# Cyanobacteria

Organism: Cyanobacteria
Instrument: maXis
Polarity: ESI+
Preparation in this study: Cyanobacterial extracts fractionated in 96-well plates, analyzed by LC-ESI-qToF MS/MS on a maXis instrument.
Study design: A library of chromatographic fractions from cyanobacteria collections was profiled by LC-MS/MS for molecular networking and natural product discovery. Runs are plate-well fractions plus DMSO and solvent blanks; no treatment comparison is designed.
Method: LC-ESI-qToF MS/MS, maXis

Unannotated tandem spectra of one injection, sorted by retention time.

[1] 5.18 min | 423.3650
111.0479,39%;
121.0604,55%;
147.0796,37%;
155.0985,40%;
165.0881,61%;
166.0922,99%;
204.1071,39%;
209.1139,40%;
210.1148,39%;
239.0647,48%;
240.0697,60%;
248.1383,37%;
265.1387,50%;
270.1406,41%;
276.1491,37%;
309.1711,47%;
345.1953,37%;
356.7073,40%;
390.2227,100%;
390.7371,63%;
407.2243,40%;
420.7900,39%

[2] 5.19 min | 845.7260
231.0640,57%;
265.1402,47%;
277.2143,47%;
299.2002,48%;
315.1797,100%;
367.1056,51%;
402.1025,51%;
418.2996,62%;
481.2965,59%;
508.8249,69%;
511.3187,51%;
579.2961,59%;
580.3758,97%;
719.2922,51%;
730.6296,51%;
797.1635,56%;
806.4834,51%;
809.2606,53%;
821.3233,53%;
841.5670,56%;
842.5762,52%;
843.8253,67%

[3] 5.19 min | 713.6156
177.1147,55%;
199.1482,61%;
259.1123,58%;
271.1522,60%;
287.1452,100%;
291.1626,53%;
457.7083,56%;
506.0725,53%;
548.7196,56%;
583.1746,57%;
593.9402,57%;
613.7734,56%;
629.1615,57%;
650.9498,55%;
671.9272,53%;
706.8526,62%;
711.3374,72%

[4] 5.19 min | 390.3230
111.0437,32%;
119.0834,26%;
133.0862,27%;
146.0886,43%;
167.0345,28%;
175.0972,31%;
177.1105,34%;
188.9699,31%;
206.0878,32%;
213.1316,29%;
221.1424,33%;
266.1489,27%;
285.2742,31%;
293.2144,60%;
309.1689,57%;
335.0882,31%;
356.2896,28%;
362.9425,32%;
387.2157,50%;
387.7185,100%;
388.2214,98%;
388.7215,39%

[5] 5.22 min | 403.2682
101.9585,13%;
118.0737,14%;
144.0547,19%;
144.0800,15%;
150.1012,12%;
175.9250,14%;
177.0877,100%;
177.1598,12%;
204.8755,13%;
217.0807,19%;
277.2084,13%;
287.1425,16%;
315.1870,15%;
331.1514,24%;
368.2249,28%;
368.7356,17%;
369.2235,18%;
373.1546,13%;
383.1909,13%;
384.7524,14%;
387.8069,14%;
401.1017,12%

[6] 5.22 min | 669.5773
170.0910,19%;
177.0893,20%;
184.1046,19%;
186.0896,20%;
215.0943,20%;
238.8851,19%;
331.1707,26%;
357.1418,31%;
403.1693,100%;
404.1731,20%;
431.9914,35%;
469.1721,19%;
472.7348,20%;
512.2603,19%;
527.6331,19%;
561.1846,25%;
575.7549,22%;
611.4391,19%;
656.5112,20%;
666.4647,20%;
667.2430,26%;
668.0747,25%

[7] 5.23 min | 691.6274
55.0719,31%;
121.0606,53%;
131.0708,28%;
133.0827,77%;
134.0865,30%;
147.0810,46%;
177.1107,95%;
209.1113,46%;
221.1358,52%;
233.1889,100%;
234.1916,41%;
265.1616,44%;
277.2152,88%;
278.2126,39%;
309.1924,43%;
321.2395,38%;
353.2245,38%;
354.2157,31%;
579.3298,53%;
580.3352,31%;
647.4359,35%;
689.3540,28%

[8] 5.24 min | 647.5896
108.0674,27%;
121.0625,42%;
133.0860,100%;
165.0894,39%;
166.0895,29%;
177.0883,25%;
177.1116,37%;
209.1185,35%;
221.1366,41%;
222.1453,25%;
233.1912,51%;
265.1662,37%;
277.2175,93%;
303.2308,33%;
309.1938,52%;
321.2393,44%;
322.2436,25%;
353.2208,28%;
407.2828,26%;
497.3543,29%;
535.3079,47%;
603.4007,26%

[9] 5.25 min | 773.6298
90.9729,46%;
193.1153,47%;
224.1593,55%;
226.9535,44%;
238.9435,49%;
253.1444,54%;
355.2314,45%;
413.2966,55%;
441.0549,49%;
462.8316,47%;
472.2676,49%;
566.2258,45%;
668.2855,56%;
668.3422,47%;
672.8615,53%;
685.1063,55%;
691.3945,46%;
694.8837,60%;
705.3195,45%;
714.3112,55%;
729.4008,100%;
773.6323,48%

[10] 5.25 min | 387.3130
127.0406,34%;
151.0511,37%;
152.0604,41%;
177.1201,39%;
188.0656,45%;
190.0905,40%;
205.0918,45%;
218.1020,41%;
230.1153,34%;
233.0802,35%;
240.1116,100%;
242.0975,37%;
265.0820,47%;
265.1176,36%;
291.1627,40%;
321.1216,77%;
339.9176,38%;
345.0623,35%;
365.2149,41%;
365.6989,45%;
370.2197,34%;
376.1899,50%

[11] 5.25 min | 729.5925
149.1398,85%;
172.1004,80%;
230.9250,75%;
233.0862,67%;
233.1895,72%;
235.1261,69%;
256.0974,82%;
296.9055,100%;
297.1661,98%;
303.2342,79%;
320.9219,79%;
353.2126,79%;
397.2481,79%;
515.6573,84%;
629.4114,75%;
645.1144,70%;
648.0492,70%;
657.3425,69%;
686.3805,72%;
700.9978,75%;
709.3894,85%;
727.4648,95%

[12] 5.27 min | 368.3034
110.0333,12%;
119.0901,11%;
121.0657,10%;
133.0861,12%;
171.0590,10%;
185.0839,10%;
209.1128,15%;
231.1460,13%;
233.1865,10%;
249.1144,15%;
282.2809,10%;
288.1385,11%;
293.2024,12%;
310.9339,10%;
322.1210,13%;
328.1960,10%;
329.1628,13%;
334.0548,10%;
365.2024,21%;
365.7075,100%;
366.2095,49%;
366.7096,15%

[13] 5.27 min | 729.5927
133.0930,96%;
192.0987,89%;
231.0764,71%;
233.1805,68%;
251.0718,68%;
256.9071,84%;
268.9713,75%;
277.0982,79%;
313.2928,71%;
357.1469,71%;
360.8797,75%;
383.1890,82%;
424.9111,100%;
428.9694,68%;
431.7683,95%;
527.8619,96%;
573.0272,70%;
610.0821,68%;
660.9038,71%;
669.4130,75%;
685.3799,77%;
699.3238,75%

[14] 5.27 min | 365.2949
130.0486,55%;
131.0348,51%;
135.0446,60%;
147.0452,74%;
169.0830,51%;
182.0669,61%;
201.1134,54%;
207.0576,56%;
210.0722,53%;
233.0712,98%;
249.1228,100%;
255.1444,61%;
273.0991,54%;
277.0947,84%;
300.8895,54%;
304.1117,54%;
321.1183,53%;
335.1578,63%;
342.1742,53%;
343.6974,59%;
346.2020,56%;
362.1248,56%

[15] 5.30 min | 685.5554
129.0560,37%;
135.0492,54%;
135.1162,38%;
233.0589,39%;
256.0880,36%;
277.2193,39%;
281.1487,36%;
300.1616,43%;
365.2087,39%;
366.2105,77%;
391.3342,38%;
450.4915,36%;
456.8577,40%;
529.7656,36%;
530.2466,44%;
536.9855,38%;
597.3258,42%;
601.2701,39%;
634.2487,38%;
638.2341,39%;
641.3522,100%;
683.4329,89%

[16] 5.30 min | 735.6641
221.1372,12%;
233.0771,7%;
234.1873,7%;
267.1760,9%;
277.2158,15%;
299.0697,8%;
321.2437,8%;
327.2109,7%;
409.2854,7%;
415.0747,8%;
439.2349,8%;
485.2963,7%;
554.3375,11%;
561.7837,7%;
623.3549,8%;
661.2466,8%;
663.8640,8%;
669.3344,8%;
669.4186,100%;
670.4184,52%;
671.4224,17%;
685.3782,9%

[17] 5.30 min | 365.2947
145.0132,56%;
147.0475,86%;
174.0640,74%;
203.1021,59%;
227.1066,63%;
234.0723,55%;
241.9119,59%;
253.1783,66%;
277.0894,55%;
277.1159,63%;
289.0276,74%;
307.1592,56%;
317.1722,62%;
321.1824,62%;
330.0118,67%;
331.2312,66%;
343.1873,63%;
343.6925,64%;
345.2030,55%;
358.2157,63%;
359.1956,64%;
363.2547,100%

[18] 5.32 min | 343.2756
121.0942,66%;
139.0584,53%;
147.0379,69%;
152.0595,63%;
160.0571,49%;
161.0607,49%;
164.0723,55%;
170.9798,54%;
184.0782,52%;
189.0795,53%;
203.9311,57%;
226.0942,61%;
227.1048,100%;
233.0674,87%;
237.0679,62%;
245.1322,67%;
259.8403,52%;
281.1487,57%;
307.1384,58%;
317.0836,54%;
321.1183,93%;
341.3576,51%

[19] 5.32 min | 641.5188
133.0861,32%;
221.1426,34%;
265.1599,28%;
281.2255,29%;
303.1582,42%;
321.1040,27%;
336.1969,27%;
339.6868,33%;
371.1548,37%;
380.1489,31%;
395.1067,27%;
428.0879,43%;
448.1589,41%;
476.2288,41%;
482.0876,28%;
486.1858,28%;
514.6053,33%;
544.1152,27%;
588.3093,40%;
597.3409,100%;
626.3104,29%;
638.3850,28%

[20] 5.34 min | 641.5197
109.0981,54%;
177.1202,54%;
209.0956,57%;
270.0690,58%;
321.1718,57%;
327.2450,57%;
352.2263,67%;
415.1722,58%;
416.8119,64%;
426.2701,68%;
430.0500,56%;
507.4036,80%;
537.2163,55%;
537.3870,54%;
553.3070,55%;
581.3171,57%;
597.3289,89%;
598.3241,100%;
616.8346,60%;
629.8064,76%;
639.1898,56%;
639.3937,76%

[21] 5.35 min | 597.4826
181.0374,68%;
264.9753,71%;
289.1732,61%;
321.1784,89%;
343.1947,67%;
348.7616,65%;
355.2466,61%;
390.9486,58%;
395.0988,62%;
403.1372,76%;
461.8478,76%;
494.9214,62%;
501.8070,64%;
512.3057,77%;
520.2228,61%;
534.2501,100%;
540.2000,67%;
549.0654,77%;
551.0676,64%;
567.2937,74%;
593.4222,62%;
594.3581,67%

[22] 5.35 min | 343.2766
145.0468,85%;
155.0641,93%;
161.0658,94%;
182.0724,72%;
183.0672,79%;
208.9086,82%;
218.0993,70%;
219.0967,60%;
223.1684,63%;
248.0070,66%;
251.1318,100%;
254.9843,93%;
263.1321,70%;
270.0494,66%;
276.0239,66%;
277.0928,69%;
305.1295,67%;
310.1870,76%;
327.1299,66%;
336.1970,78%;
337.1682,66%;
341.2057,84%

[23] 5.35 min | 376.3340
123.1282,64%;
136.9452,62%;
158.9739,44%;
161.0885,55%;
173.1280,100%;
187.1282,52%;
208.0949,63%;
208.1270,64%;
242.7515,61%;
262.1195,54%;
267.1891,46%;
287.8819,63%;
289.1630,55%;
294.1314,46%;
298.9253,52%;
299.1662,48%;
331.2277,49%;
332.8558,49%;
335.1667,48%;
343.0768,50%;
347.4213,51%;
351.0285,54%

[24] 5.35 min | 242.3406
162.9743,75%;
180.9812,61%;
181.1552,70%;
191.1841,90%;
197.1652,98%;
220.0727,79%;
222.9158,100%

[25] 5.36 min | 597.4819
180.0187,82%;
223.1981,84%;
225.1138,69%;
251.0781,74%;
263.1321,94%;
277.0931,76%;
321.6815,97%;
324.8985,73%;
325.1819,74%;
343.1984,74%;
354.9391,77%;
358.0012,68%;
358.3213,73%;
364.9664,66%;
383.8671,82%;
524.6757,73%;
527.0897,76%;
532.7975,74%;
553.2090,89%;
553.2988,73%;
594.3580,100%;
595.3093,68%

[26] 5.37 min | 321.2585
137.0500,48%;
145.0108,55%;
149.0961,48%;
160.0042,65%;
160.1276,48%;
160.7956,49%;
174.0719,70%;
208.0524,52%;
209.0812,64%;
215.0569,48%;
233.0633,100%;
252.8628,51%;
265.0725,71%;
277.0961,69%;
278.0575,51%;
282.1941,55%;
288.6826,61%;
292.1451,53%;
299.0836,51%;
299.1661,56%;
311.1621,53%;
319.2251,49%

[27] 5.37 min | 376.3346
102.0631,64%;
107.0480,44%;
115.0851,44%;
152.0667,47%;
155.0294,47%;
181.0374,60%;
184.0701,51%;
188.0248,45%;
189.0002,40%;
197.1037,55%;
200.0059,43%;
203.1192,49%;
208.0868,48%;
262.1807,46%;
293.0505,43%;
309.0245,43%;
314.8835,40%;
333.1680,46%;
354.1785,57%;
368.1667,39%;
374.2029,100%

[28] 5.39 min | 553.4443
109.1022,65%;
132.1671,56%;
209.1187,48%;
273.9384,48%;
293.2080,47%;
298.1826,74%;
299.1687,100%;
303.1583,65%;
313.2753,44%;
368.9423,43%;
383.2475,62%;
388.2541,52%;
418.8742,84%;
431.2765,53%;
441.5151,44%;
462.9904,65%;
490.8392,45%;
496.7026,74%;
511.3198,51%;
513.1844,52%;
527.3502,74%;
539.2753,50%

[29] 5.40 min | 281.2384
119.0814,31%;
143.9966,48%;
149.0087,45%;
149.0257,34%;
156.0121,39%;
156.0817,47%;
161.1087,32%;
185.9703,52%;
191.9361,34%;
192.1842,30%;
216.9253,31%;
221.1441,27%;
223.1684,30%;
228.0884,30%;
235.2057,29%;
236.0915,44%;
247.2366,36%;
255.0828,38%;
263.1321,33%;
273.9549,30%;
279.1495,100%;
279.1842,71%

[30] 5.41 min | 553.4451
139.1453,50%;
147.9927,42%;
174.0956,52%;
183.0969,41%;
197.8701,47%;
210.9414,48%;
294.2169,52%;
295.0981,47%;
299.1626,47%;
299.6725,100%;
313.2755,44%;
347.9558,45%;
412.2056,49%;
412.2420,50%;
472.9085,47%;
490.2885,52%;
504.4586,61%;
504.7000,49%;
509.1265,46%;
520.2775,46%;
524.3250,40%;
550.8016,41%

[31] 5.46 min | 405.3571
121.9388,12%;
177.0858,16%;
178.1015,15%;
215.0420,17%;
221.0273,11%;
230.8860,11%;
256.9742,12%;
280.9153,13%;
292.1588,11%;
293.2039,11%;
299.9998,12%;
308.0320,12%;
311.8470,14%;
330.6775,12%;
338.3313,11%;
343.1911,14%;
364.8297,13%;
367.1824,13%;
368.7142,16%;
384.2456,12%;
385.0847,15%;
403.1731,100%

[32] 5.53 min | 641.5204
130.0506,84%;
134.0961,61%;
153.0563,61%;
209.0528,66%;
242.9256,62%;
291.0820,59%;
371.1612,97%;
372.1645,77%;
409.2807,66%;
446.2408,59%;
447.1956,68%;
522.0726,77%;
528.1146,65%;
537.1896,66%;
539.4843,74%;
569.8175,59%;
583.3158,58%;
597.3287,82%;
599.4007,61%;
638.4058,62%;
639.3251,65%;
639.3790,100%

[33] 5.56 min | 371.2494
114.0928,57%;
197.1518,55%;
218.1117,63%;
220.0764,48%;
220.8948,55%;
253.1517,54%;
256.9048,55%;
257.1791,54%;
260.1684,56%;
271.1960,62%;
295.1707,52%;
311.9956,63%;
329.2037,57%;
330.2082,54%;
333.1037,59%;
352.3694,51%;
360.6541,62%;
368.2405,53%;
368.7240,100%;
369.2225,52%;
369.7121,72%;
371.2534,71%

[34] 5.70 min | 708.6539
135.0008,73%;
158.9666,94%;
222.1858,73%;
233.0228,98%;
279.2305,75%;
339.1520,79%;
339.1776,83%;
357.2377,81%;
371.1559,87%;
463.3507,75%;
495.1478,71%;
535.6638,83%;
579.1464,75%;
583.7433,94%;
584.3252,71%;
588.1459,100%;
608.2412,75%;
652.1909,71%;
667.7366,71%;
670.4442,79%;
692.4691,71%;
706.5106,83%

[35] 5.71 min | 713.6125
122.0557,36%;
141.0514,37%;
157.9275,43%;
261.1840,37%;
329.1752,37%;
371.1574,100%;
373.1296,48%;
455.2068,43%;
459.2960,50%;
575.1296,38%;
592.3732,48%;
599.2707,39%;
627.8829,46%;
631.0682,41%;
670.7554,37%;
673.1954,49%;
686.1495,41%;
695.4960,41%;
697.1553,40%;
698.9850,37%;
710.4535,53%;
711.3873,39%

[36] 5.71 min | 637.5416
150.1313,13%;
207.1272,18%;
224.1038,15%;
226.9495,15%;
233.9084,15%;
295.0446,14%;
371.1596,12%;
372.1731,24%;
443.3462,14%;
472.2917,18%;
476.1745,13%;
481.1289,14%;
493.1896,14%;
520.5927,14%;
557.7562,17%;
562.0505,13%;
569.1019,13%;
569.7524,16%;
631.8633,13%;
634.7278,14%;
635.3596,16%;
635.4341,100%

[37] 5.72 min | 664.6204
147.1230,89%;
158.0301,77%;
165.0840,85%;
202.9301,72%;
270.2141,98%;
309.2953,89%;
327.1600,75%;
335.2040,89%;
337.1477,85%;
351.1009,89%;
356.1865,75%;
356.9605,81%;
369.2765,100%;
372.1703,83%;
391.2179,75%;
398.1243,74%;
405.3194,72%;
406.0890,87%;
414.0192,81%;
530.1116,79%;
627.3495,75%;
650.3342,87%

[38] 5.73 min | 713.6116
158.9621,95%;
189.0066,78%;
213.1184,81%;
226.9579,76%;
255.1190,72%;
287.1444,71%;
365.1317,72%;
372.1568,79%;
416.8546,79%;
435.2218,71%;
480.2392,76%;
488.7893,83%;
530.7856,76%;
545.3347,88%;
579.1917,71%;
589.4470,78%;
658.4590,100%;
663.4778,76%;
666.7830,100%;
679.5406,76%;
686.4284,76%;
711.5151,84%

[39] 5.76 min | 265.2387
112.9903,40%;
122.0579,42%;
135.0497,50%;
154.0652,53%;
161.9819,51%;
162.9736,48%;
168.0038,36%;
180.9604,42%;
192.0691,47%;
198.9218,41%;
201.9447,37%;
204.2332,50%;
214.9844,38%;
221.1464,41%;
235.0479,44%;
246.2311,36%;
247.8951,53%;
263.1241,100%;
263.1945,44%;
263.2526,48%;
265.2355,43%

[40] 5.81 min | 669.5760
124.0494,75%;
175.1539,72%;
199.1864,57%;
220.9330,63%;
252.1438,73%;
255.1609,94%;
313.0382,93%;
313.2706,55%;
344.1343,63%;
364.1180,60%;
398.9041,63%;
403.1961,55%;
419.2154,55%;
537.2365,60%;
569.2650,57%;
604.1636,88%;
623.3951,73%;
628.8126,69%;
642.8467,78%;
645.2612,60%;
667.2441,100%;
667.3499,58%

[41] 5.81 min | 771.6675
141.0542,35%;
169.0946,44%;
217.8247,49%;
226.9495,37%;
289.1956,41%;
313.2856,35%;
417.2538,38%;
456.1469,43%;
494.8276,52%;
498.9840,40%;
503.0864,41%;
514.9162,44%;
581.3214,41%;
589.3518,41%;
594.1684,45%;
626.8082,39%;
687.9197,38%;
694.4803,43%;
759.3894,41%;
764.8060,46%;
768.3376,38%;
769.4699,100%

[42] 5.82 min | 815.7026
195.9363,77%;
226.9465,92%;
262.9308,87%;
355.1067,90%;
376.8146,90%;
475.3729,90%;
494.3540,79%;
555.3730,81%;
564.3379,100%;
639.0536,79%;
656.7460,83%;
658.8181,87%;
670.1957,83%;
683.8339,96%;
709.5330,98%;
713.8650,87%;
739.0240,87%;
764.5803,100%;
772.7899,81%;
772.9116,87%;
807.4288,79%;
811.5675,85%

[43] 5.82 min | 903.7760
135.0479,68%;
141.0683,75%;
185.0989,79%;
288.1441,71%;
393.1382,77%;
489.2922,75%;
559.2628,70%;
629.3616,75%;
641.4302,73%;
648.7994,66%;
746.3126,70%;
766.1163,68%;
781.9111,95%;
799.1211,100%;
864.3965,64%;
870.5388,86%;
885.4686,82%;
901.4994,66%

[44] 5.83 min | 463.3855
121.0643,36%;
151.0938,34%;
177.1081,34%;
199.1217,34%;
218.1125,37%;
219.0952,44%;
254.9891,42%;
255.1576,34%;
262.1277,41%;
291.2317,38%;
311.0589,35%;
329.8406,38%;
383.1587,49%;
397.3196,36%;
401.1711,53%;
419.1753,41%;
422.1579,51%;
424.1776,100%;
440.1487,63%;
442.1869,37%;
449.1904,36%;
451.2298,50%

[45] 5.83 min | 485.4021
146.0897,56%;
209.0941,42%;
246.1194,50%;
309.6706,41%;
319.6743,43%;
361.6765,39%;
365.1442,51%;
383.1581,91%;
401.1622,100%;
407.3621,43%;
411.2251,49%;
419.1743,79%;
420.1650,38%;
421.1731,40%;
426.2359,44%;
442.1887,62%;
461.2267,44%;
466.3166,51%;
474.3145,50%;
474.7870,40%;
482.2867,42%;
483.2756,44%

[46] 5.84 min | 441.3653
114.0911,54%;
119.0844,45%;
121.0621,68%;
165.0855,88%;
177.1055,42%;
215.1076,54%;
240.9859,44%;
327.1284,44%;
367.1543,45%;
371.1600,100%;
395.1172,44%;
397.0777,42%;
401.1698,75%;
401.9182,55%;
405.7171,47%;
408.2341,51%;
419.2803,45%;
422.7673,52%;
423.0429,43%;
430.7671,50%;
438.2636,47%;
439.1525,65%

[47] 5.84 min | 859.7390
194.9263,45%;
261.0817,62%;
294.9462,49%;
371.1549,100%;
383.1799,45%;
384.9270,60%;
482.3180,51%;
486.8695,47%;
520.9799,47%;
531.2956,59%;
533.3846,45%;
540.3007,51%;
576.2893,60%;
637.0878,49%;
676.6865,47%;
691.3422,59%;
713.2426,49%;
720.3550,47%;
731.7600,48%;
777.9038,45%;
822.5793,54%;
857.2845,47%

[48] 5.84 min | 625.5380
111.0425,79%;
135.0547,71%;
156.0728,72%;
215.0930,71%;
248.1779,69%;
285.2428,83%;
291.0664,100%;
304.1451,90%;
354.8628,76%;
361.8885,72%;
438.0543,91%;
472.2928,69%;
492.8770,76%;
500.0867,74%;
560.8259,98%;
571.4269,79%;
575.2866,76%;
586.2926,90%;
589.3369,79%;
595.3085,69%;
601.2808,69%;
623.2958,67%

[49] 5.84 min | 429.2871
121.1037,45%;
145.1029,65%;
161.0953,100%;
167.1284,54%;
210.1111,46%;
217.1027,57%;
226.9433,45%;
232.1258,57%;
252.2099,48%;
271.0528,48%;
299.0030,46%;
317.2098,48%;
331.2045,45%;
368.8951,48%;
370.8660,53%;
382.7477,55%;
387.1283,50%;
387.1909,46%;
397.2403,49%;
405.0600,48%;
412.1799,50%;
427.2580,48%

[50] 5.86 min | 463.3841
133.0848,72%;
148.0298,42%;
155.0997,47%;
177.1142,66%;
188.0997,47%;
216.9237,49%;
243.1500,42%;
247.2068,100%;
389.2123,83%;
419.1715,44%;
426.7990,43%;
440.1561,57%;
442.1896,93%;
446.1927,43%;
453.2831,60%;
460.2642,63%;
460.3235,75%;
460.7661,71%;
461.2891,96%;
461.3353,51%;
461.7637,55%;
461.7973,71%

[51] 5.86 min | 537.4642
95.0826,46%;
101.0030,47%;
186.0909,52%;
199.0940,100%;
199.1244,48%;
215.0915,47%;
223.0628,56%;
241.0723,49%;
276.1148,45%;
284.1481,44%;
287.1481,60%;
375.2436,48%;
424.9671,52%;
477.1920,54%;
492.5146,46%;
507.2722,48%;
507.4784,56%;
516.2756,52%;
517.2120,66%;
525.3948,49%;
534.3545,46%;
534.9343,45%

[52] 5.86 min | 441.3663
141.1674,34%;
163.1087,30%;
202.1007,30%;
209.0854,31%;
221.1381,31%;
222.1454,30%;
293.2090,33%;
329.2155,36%;
330.8495,35%;
338.2198,33%;
353.2229,31%;
363.0779,31%;
371.1610,100%;
372.1675,31%;
372.2083,31%;
401.2041,38%;
402.1653,31%;
410.7104,38%;
420.7319,41%;
424.1823,58%;
430.0650,38%;
438.7581,62%

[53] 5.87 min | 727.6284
141.0516,42%;
184.1042,43%;
213.1071,56%;
230.1139,73%;
295.1203,47%;
319.3682,43%;
346.2560,51%;
371.1746,54%;
409.3323,46%;
422.9185,41%;
430.1599,44%;
451.1873,39%;
465.4371,41%;
507.1332,41%;
512.7774,43%;
596.9406,43%;
597.3151,39%;
646.4944,43%;
660.4017,40%;
678.2556,51%;
723.5058,43%;
725.4425,100%

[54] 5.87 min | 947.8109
107.0836,80%;
158.9615,94%;
232.0863,84%;
287.1447,90%;
345.2015,88%;
350.9039,73%;
372.1546,78%;
409.2477,75%;
411.1622,94%;
507.1781,76%;
584.1356,86%;
591.0141,73%;
624.4979,86%;
657.1533,76%;
695.3712,90%;
697.2301,71%;
767.5095,76%;
849.4131,76%;
868.7009,82%;
891.9574,73%;
899.5152,84%;
943.9950,100%

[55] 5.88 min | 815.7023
140.0747,83%;
171.0588,67%;
203.1004,70%;
205.0933,65%;
226.9541,70%;
252.9275,67%;
271.1605,70%;
313.2711,97%;
559.8876,80%;
570.3278,70%;
619.7225,76%;
679.4682,100%;
694.9777,64%;
705.3871,65%;
738.4996,86%;
761.0008,74%;
767.7018,65%;
797.1798,67%;
797.9329,74%;
803.2312,65%;
811.5292,68%;
813.4824,65%

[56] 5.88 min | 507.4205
133.0845,29%;
158.9597,27%;
166.0931,31%;
199.1214,27%;
221.8012,29%;
265.0771,26%;
292.2418,29%;
317.1775,31%;
343.1670,31%;
396.1220,26%;
426.2722,32%;
433.2423,42%;
439.1526,41%;
440.0802,28%;
441.7558,49%;
464.7371,26%;
474.7213,26%;
484.2330,30%;
496.3057,49%;
498.6629,28%;
504.8267,40%;
505.3147,100%

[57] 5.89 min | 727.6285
141.0869,28%;
144.0140,36%;
172.0649,39%;
256.2964,28%;
290.9166,28%;
311.2550,30%;
374.2609,33%;
385.2545,28%;
395.2274,31%;
456.8432,30%;
457.3665,39%;
547.8519,34%;
565.8693,29%;
573.0779,34%;
579.3354,31%;
609.4269,35%;
623.8212,43%;
655.3652,29%;
661.7774,32%;
697.6972,32%;
699.0645,30%;
725.4398,100%

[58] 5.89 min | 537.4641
169.0813,58%;
174.0597,59%;
203.9606,71%;
253.0541,59%;
279.9903,65%;
342.9164,58%;
347.1339,59%;
354.8698,58%;
408.8329,58%;
448.1150,58%;
468.8095,59%;
480.8108,72%;
481.2690,61%;
487.8396,71%;
493.2740,62%;
494.8708,64%;
504.2867,61%;
507.3175,100%;
515.7943,77%;
516.2966,80%;
516.7998,64%;
522.3154,68%

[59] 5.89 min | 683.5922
244.9092,35%;
251.1552,33%;
257.1350,44%;
259.1172,37%;
263.1238,37%;
303.1390,39%;
334.1621,34%;
342.3013,36%;
365.1470,43%;
371.1223,43%;
438.9287,42%;
482.2867,40%;
501.1991,38%;
504.5727,37%;
507.3029,39%;
508.2807,37%;
563.2222,74%;
603.1893,42%;
646.3673,44%;
665.5197,45%;
681.2472,47%;
681.4235,100%

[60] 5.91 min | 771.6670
226.9459,55%;
243.1155,52%;
277.0721,43%;
291.2288,43%;
379.1410,60%;
418.1475,45%;
418.2940,51%;
451.1655,100%;
465.2776,47%;
522.8428,48%;
547.3906,41%;
567.1005,42%;
596.3468,44%;
635.9669,43%;
658.7296,47%;
659.3375,42%;
679.1774,42%;
751.5114,49%;
767.5698,51%;
769.4729,66%;
769.5292,54%;
769.5804,64%

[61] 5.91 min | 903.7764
121.0685,84%;
131.0514,76%;
188.0666,73%;
371.1652,68%;
372.1234,74%;
399.2171,71%;
639.7614,69%;
640.4915,66%;
642.3613,74%;
664.4417,63%;
669.7253,63%;
764.8535,64%;
769.0915,77%;
817.3637,98%;
826.5422,61%;
832.4924,74%;
839.1084,71%;
843.8419,61%;
850.7928,76%;
900.3200,61%;
900.6252,94%;
901.4626,100%

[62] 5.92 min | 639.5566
148.0393,26%;
156.0750,26%;
188.0694,30%;
200.0997,51%;
213.1010,27%;
227.1216,32%;
230.1100,30%;
243.1155,31%;
295.1267,32%;
313.2557,27%;
353.3193,35%;
434.8565,27%;
438.2701,27%;
459.5563,27%;
463.7728,52%;
513.1251,47%;
530.1164,27%;
569.1021,32%;
602.7346,30%;
627.6986,33%;
636.2179,29%;
637.3872,100%

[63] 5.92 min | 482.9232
161.0968,36%;
177.1078,34%;
199.0960,35%;
221.1426,34%;
225.1299,35%;
231.1169,34%;
243.1527,32%;
248.1310,36%;
287.1477,34%;
288.9241,33%;
291.2309,32%;
324.1222,47%;
331.1715,50%;
343.1595,40%;
349.0160,32%;
355.7248,31%;
411.2279,100%;
452.2863,32%;
460.2736,37%;
474.2943,62%;
474.8032,43%;
475.3037,46%
